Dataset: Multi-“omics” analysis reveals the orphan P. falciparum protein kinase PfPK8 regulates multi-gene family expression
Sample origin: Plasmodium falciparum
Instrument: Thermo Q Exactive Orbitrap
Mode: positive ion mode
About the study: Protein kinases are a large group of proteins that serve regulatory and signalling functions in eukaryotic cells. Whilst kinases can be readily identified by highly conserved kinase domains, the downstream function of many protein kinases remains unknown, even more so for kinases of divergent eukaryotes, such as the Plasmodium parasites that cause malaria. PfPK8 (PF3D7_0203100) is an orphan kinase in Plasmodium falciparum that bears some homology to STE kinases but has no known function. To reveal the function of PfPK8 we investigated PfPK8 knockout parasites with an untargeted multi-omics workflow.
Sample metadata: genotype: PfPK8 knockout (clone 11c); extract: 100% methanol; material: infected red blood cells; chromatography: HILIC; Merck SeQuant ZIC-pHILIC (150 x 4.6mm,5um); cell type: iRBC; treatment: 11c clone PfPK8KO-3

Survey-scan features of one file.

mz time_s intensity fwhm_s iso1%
340.259 470 1.7e8 6 41
332.331 470 2.4e7 7 28
476.250 470 1.1e7 7 33
298.097 470 7.8e6 5 12
123.055 470 4.7e6 5 -
302.305 470 3.1e6 6 25
348.257 470 2.7e6 5 -
299.220 470 2.4e6 5 -
412.796 470 2.3e6 7 84
356.254 470 1.4e6 6 69
239.139 470 1.4e6 5 -
299.711 470 1.3e6 6 -
203.139 470 1.1e6 5 -
304.300 471 7.4e6 24 21
276.728 471 3.5e6 6 42
520.240 471 1.4e6 6 37
331.254 471 2.3e6 8 32
124.039 471 1.1e6 11 -
761.588 472 1.9e6 35 -
219.134 483 1.2e6 40 -
170.081 494 3.0e6 11 10
302.150 504 2.6e6 36 19
215.139 519 1.5e6 49 -
247.144 526 1.2e6 12 -
261.088 532 3.3e6 55 11
277.062 533 2.0e6 38 -
239.138 534 1.4e6 11 7
499.187 538 3.2e6 93 -
615.403 548 7.6e6 14 39
239.126 550 2.1e6 12 -
222.116 550 2.5e7 12 10
460.214 550 9.9e6 13 22
698.313 550 1.7e6 13 35
239.131 553 4.5e6 7 -
239.072 565 2.6e6 10 -
239.085 566 5.6e6 23 -
239.138 568 4.1e6 13 -
239.066 568 1.6e6 10 -
239.079 569 9.2e6 16 -
477.147 572 1.2e6 13 -
